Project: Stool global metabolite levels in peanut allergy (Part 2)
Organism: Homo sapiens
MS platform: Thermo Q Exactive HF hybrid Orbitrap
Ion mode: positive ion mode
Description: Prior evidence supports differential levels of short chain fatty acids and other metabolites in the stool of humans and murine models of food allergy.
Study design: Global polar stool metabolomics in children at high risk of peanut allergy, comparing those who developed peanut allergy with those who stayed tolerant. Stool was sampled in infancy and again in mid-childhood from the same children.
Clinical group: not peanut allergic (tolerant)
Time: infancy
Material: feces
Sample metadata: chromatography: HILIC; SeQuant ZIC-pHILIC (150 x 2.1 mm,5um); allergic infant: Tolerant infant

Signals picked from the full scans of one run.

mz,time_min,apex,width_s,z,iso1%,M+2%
233.0762,11.45,8.9e4,14,-,-,-
810.9811,11.45,8.9e4,10,3,123,-
143.0490,11.47,5.4e5,13,-,-,-
245.0782,11.47,2.7e5,13,-,-,-
206.1034,11.47,1.9e5,22,-,-,-
169.0590,11.47,1.6e5,12,-,-,-
440.2037,11.47,1.2e5,13,-,-,-
169.9855,11.47,1.0e5,12,-,-,-
251.0381,11.47,9.1e4,6,-,-,-
229.0569,11.50,1.6e5,10,-,-,-
234.0761,11.50,1.4e5,29,-,-,-
182.0452,11.50,1.1e5,6,-,-,-
286.1523,11.50,9.9e4,14,-,-,-
226.0698,11.50,9.1e4,14,-,-,-
102.0556,11.52,5.9e5,22,-,-,-
120.0425,11.52,3.4e5,11,-,-,-
120.0901,11.52,3.2e5,11,-,-,-
245.0757,11.52,2.8e5,12,-,-,-
163.1334,11.52,1.8e5,19,-,-,-
226.0720,11.52,1.4e5,11,-,-,-
220.0808,11.52,1.3e5,12,-,-,-
225.1845,11.52,1.3e5,7,-,-,-
156.1129,11.52,1.3e5,11,-,-,-
810.6380,11.52,1.3e5,16,1,45,-
286.1498,11.52,1.2e5,12,-,-,-
214.0899,11.52,1.2e5,22,-,-,-
257.0947,11.52,1.1e5,12,-,-,-
180.1595,11.52,1.0e5,15,-,-,-
171.0760,11.52,9.5e4,9,-,-,-
270.0992,11.52,9.5e4,15,-,-,-
139.0183,11.54,4.5e5,15,-,-,-
160.1084,11.54,2.0e5,12,-,-,-
180.0873,11.54,1.7e5,18,-,-,-
225.0621,11.54,1.5e5,15,-,-,-
267.0962,11.54,1.0e5,14,-,-,-
190.1262,11.56,2.4e5,15,1,8,-
178.0596,11.56,2.0e5,5,-,-,-
130.0868,11.56,1.4e5,18,-,-,-
100.0765,11.56,1.0e5,15,-,-,-
366.1777,11.56,1.0e5,23,-,-,-
164.0675,11.56,8.6e4,18,-,-,-
169.1341,11.58,4.2e5,19,-,-,-
252.1064,11.58,1.8e5,17,-,-,-
252.1090,11.58,1.7e5,12,-,-,-
136.5897,11.58,1.3e5,11,-,-,-
103.1237,11.58,1.3e5,22,-,-,-
176.0744,11.58,1.2e5,14,-,-,-
286.1149,11.58,9.3e4,11,-,-,-
114.0668,11.61,4.2e5,7,-,-,-
171.1135,11.61,2.4e5,15,-,-,-
180.0873,11.61,1.8e5,7,-,-,-
198.0984,11.61,1.6e5,7,-,-,-
162.1131,11.61,1.6e5,10,-,-,-
146.9810,11.61,1.2e5,10,-,-,-
162.0769,11.61,1.2e5,10,-,-,-
138.0556,11.61,1.1e5,5,-,-,-
166.0868,11.61,1.1e5,14,-,-,-
139.0184,11.63,4.1e5,7,-,-,-
244.1667,11.63,3.3e5,15,1,14,-
152.1287,11.63,1.9e5,14,-,-,-
104.0907,11.63,1.8e5,4,-,-,-
74.0972,11.63,1.7e5,35,-,-,-
151.0797,11.63,1.2e5,10,-,-,-
84.0815,11.63,1.2e5,15,-,-,-
272.1730,11.63,1.0e5,16,-,-,-
136.5902,11.63,9.9e4,7,-,-,-
270.1021,11.63,9.4e4,11,-,-,-
264.0708,11.63,8.7e4,10,-,-,-
331.1228,11.63,8.7e4,9,-,-,-
342.1408,11.66,6.9e5,14,1,14,-
342.1380,11.66,6.7e5,16,1,15,-
104.0898,11.66,4.0e5,5,-,-,-
133.0611,11.66,2.7e5,12,-,-,-
244.1644,11.66,2.6e5,23,1,18,-
286.0547,11.66,1.9e5,12,-,-,-
272.1703,11.66,1.7e5,15,-,-,-
171.1499,11.66,1.5e5,22,-,-,-
293.0828,11.66,9.8e4,11,-,-,-
234.0983,11.66,9.6e4,12,-,-,-
173.0929,11.66,8.9e4,12,-,-,-
169.0979,11.66,8.8e4,15,-,-,-
84.0451,11.68,5.7e5,11,-,-,-
384.1133,11.68,5.4e5,11,1,14,-
245.1143,11.68,3.0e5,20,1,8,-
258.1460,11.68,2.5e5,13,1,8,-
246.0597,11.68,2.4e5,12,-,-,-
133.0614,11.68,2.2e5,7,-,-,-
128.0707,11.70,3.8e5,12,-,-,-
245.1120,11.70,3.0e5,17,-,-,-
286.0518,11.70,1.5e5,14,-,-,-
252.0714,11.70,1.4e5,7,-,-,-
113.0001,11.72,2.3e5,4,-,-,-
246.0621,11.72,1.9e5,16,-,-,-
258.1436,11.72,1.8e5,13,1,11,-
264.1960,11.72,1.7e5,7,-,-,-
265.1149,11.72,1.4e5,10,-,-,-
148.0928,11.72,1.2e5,10,-,-,-
289.1855,11.72,1.0e5,14,-,-,-
203.1394,11.72,9.8e4,25,-,-,-
359.2096,11.75,3.9e5,31,-,-,-
